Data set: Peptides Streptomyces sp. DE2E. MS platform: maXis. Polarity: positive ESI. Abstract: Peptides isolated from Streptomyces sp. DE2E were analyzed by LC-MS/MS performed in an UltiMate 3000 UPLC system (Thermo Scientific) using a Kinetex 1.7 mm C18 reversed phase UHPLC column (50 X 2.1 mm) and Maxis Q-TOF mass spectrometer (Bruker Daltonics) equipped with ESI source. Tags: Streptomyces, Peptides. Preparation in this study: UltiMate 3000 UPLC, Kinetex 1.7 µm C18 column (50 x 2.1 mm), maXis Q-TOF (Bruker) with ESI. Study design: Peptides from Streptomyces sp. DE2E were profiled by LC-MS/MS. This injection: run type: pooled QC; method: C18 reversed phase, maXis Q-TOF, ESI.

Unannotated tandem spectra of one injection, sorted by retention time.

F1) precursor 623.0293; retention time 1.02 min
s, >50%: 477.9899,540.0097,623.0330
m, 10-50%: 290.9320,331.9416,393.9708,455.9470,455.9801,457.9988,475.9946,477.9524,541.0172,542.0289,558.0047

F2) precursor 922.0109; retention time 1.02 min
s, >50%: 922.0087
w, <10%: 209.0924,690.9458,743.7532

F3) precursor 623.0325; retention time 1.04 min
s, >50%: 540.0052,623.0326
m, 10-50%: 331.9524,393.9705,413.9797,415.9715,455.9873,475.9980,477.9883,541.0132,558.0169
w, <10%: 289.9410,351.9594,478.9868

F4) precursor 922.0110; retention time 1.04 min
s, >50%: 922.0110
w, <10%: 155.9665,347.1540,372.8826,565.9711,566.9292,657.9237,677.9857,678.9867,697.9915,713.5198,789.9233,790.0029,790.9933

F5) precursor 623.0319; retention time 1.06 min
s, >50%: 540.0077,623.0327
m, 10-50%: 331.9542,393.9712,413.9794,415.9732,455.9856,475.9954,477.9896,541.0046,558.0148
w, <10%: 287.9444,351.9618,457.9851

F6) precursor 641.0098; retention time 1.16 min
s, >50%: 602.0307
m, 10-50%: 168.0025,365.3400,368.8589,373.9693,495.7242,504.9302,517.9939,581.9835

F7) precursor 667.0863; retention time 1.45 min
s, >50%: 622.0333
m, 10-50%: 540.0256,623.0266
w, <10%: 539.9732,621.8926,624.0406

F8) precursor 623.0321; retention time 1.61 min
s, >50%: 540.0067,623.0310
m, 10-50%: 331.9540,351.9594,393.9684,413.9792,415.9706,455.9844,475.9930,477.9900,558.0186
w, <10%: 289.9452,457.9806,541.0118

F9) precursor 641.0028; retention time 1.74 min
s, >50%: 602.0302
m, 10-50%: 251.0945,330.9929,494.4198,586.9960,601.9421,602.9520,617.0870,638.9312

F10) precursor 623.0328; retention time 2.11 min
s, >50%: 540.0042,623.0328
m, 10-50%: 331.9555,351.9626,393.9695,413.9769,415.9720,455.9829,475.9931,477.9872,541.0097,558.0192
w, <10%: 289.9433,457.9820

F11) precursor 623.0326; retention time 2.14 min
s, >50%: 540.0060,623.0304
m, 10-50%: 331.9554,393.9688,413.9771,415.9723,455.9858,475.9948,477.9890,541.0065,558.0168
w, <10%: 289.9432,351.9570,457.9836

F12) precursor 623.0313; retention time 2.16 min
s, >50%: 540.0070,623.0322
m, 10-50%: 331.9551,393.9698,413.9801,415.9720,455.9882,475.9929,477.9868,541.0051,558.0159
w, <10%: 289.9404,351.9585,478.9825

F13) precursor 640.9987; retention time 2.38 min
s, >50%: 602.0234
m, 10-50%: 223.0939,252.9554,258.8820,311.1299,393.8787,601.9865,603.0356

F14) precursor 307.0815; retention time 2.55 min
s, >50%: 124.0867,136.0361,184.0039,204.0446,241.1102,307.0828
m, 10-50%: 120.0417,122.0687,123.0795,148.0522,186.0387,205.0413,206.0309,213.1153

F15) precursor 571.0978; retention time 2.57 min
s, >50%: 301.0705
m, 10-50%: 293.0129,302.0727
w, <10%: 226.0263,303.0685

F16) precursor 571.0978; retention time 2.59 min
s, >50%: 301.0713
m, 10-50%: 293.0126,302.0737
w, <10%: 146.0684,226.0247,303.0656

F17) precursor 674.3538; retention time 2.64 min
s, >50%: 244.1271
m, 10-50%: 147.0751,233.1394,245.1321
w, <10%: 130.0406,136.0798,171.1097,227.1001,303.1132,323.0039,407.2025,504.2215,504.2523,505.2457

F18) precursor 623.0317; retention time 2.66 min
s, >50%: 540.0061,623.0314
m, 10-50%: 289.9436,331.9536,393.9698,413.9760,415.9752,455.9866,475.9908,477.9882,541.0057,558.0170
w, <10%: 351.9604,457.9883

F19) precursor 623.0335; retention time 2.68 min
s, >50%: 540.0058,623.0314
m, 10-50%: 331.9539,393.9710,413.9778,415.9708,455.9864,475.9923,477.9904,541.0073,558.0155
w, <10%: 289.9430,351.9608,457.9871

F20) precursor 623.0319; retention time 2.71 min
s, >50%: 540.0063,623.0327
m, 10-50%: 331.9514,393.9726,413.9774,415.9711,455.9902,475.9942,477.9898,541.0094,558.0161
w, <10%: 289.9426,351.9597,457.9855

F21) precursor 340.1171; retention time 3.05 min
s, >50%: 282.0755
m, 10-50%: 182.0549,210.0546,283.0770
w, <10%: 183.0487,186.0515,211.0412,211.0609,254.0531,340.1192

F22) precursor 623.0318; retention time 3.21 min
s, >50%: 540.0071,623.0296
m, 10-50%: 331.9517,393.9686,413.9770,415.9714,455.9862,475.9940,477.9899,541.0089,558.0172
w, <10%: 351.9618,373.9589,478.9864

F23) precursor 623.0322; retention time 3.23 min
s, >50%: 540.0052,623.0310
m, 10-50%: 331.9524,393.9680,413.9774,415.9710,455.9881,475.9944,477.9894,541.0102,558.0178
w, <10%: 289.9446,351.9579,395.9654

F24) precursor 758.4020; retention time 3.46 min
s, >50%: 344.1814,345.1805
m, 10-50%: 171.1103,199.1086,217.1327,227.1042,229.1135,245.1263,268.1607,326.1772,588.2981,589.3137
w, <10%: 227.0547,228.1103

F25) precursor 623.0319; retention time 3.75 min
s, >50%: 540.0056,623.0320
m, 10-50%: 331.9529,351.9635,393.9693,413.9733,415.9735,455.9855,475.9947,477.9911,541.0101,558.0180
w, <10%: 289.9442,457.9833

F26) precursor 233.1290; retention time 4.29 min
s, >50%: 191.0854,203.0852,204.0932,205.0985,218.1073,233.1298
m, 10-50%: 105.0714,117.0691,155.0845,178.0790,190.0744,192.0921,217.1006,219.1101

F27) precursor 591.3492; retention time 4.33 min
s, >50%: 278.1898
m, 10-50%: 233.1321,279.1942

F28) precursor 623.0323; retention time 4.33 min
s, >50%: 540.0058,623.0328
m, 10-50%: 289.9411,331.9555,351.9592,393.9714,413.9773,415.9728,455.9868,475.9924,477.9912,541.0055,558.0152
w, <10%: 291.9341

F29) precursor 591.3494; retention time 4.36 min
s, >50%: 278.1897
m, 10-50%: 233.1355,234.1331,279.1981
w, <10%: 105.0718,106.9809,169.0357,182.8951,205.0851,233.1035,280.2040,349.0482,433.0249,477.9570

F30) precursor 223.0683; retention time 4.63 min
s, >50%: 189.0177,192.9924,207.0224,208.0251,208.9889
m, 10-50%: 97.0504,109.0696,134.9481,159.9466,174.9378,176.9863,182.1137,192.9654,200.9843
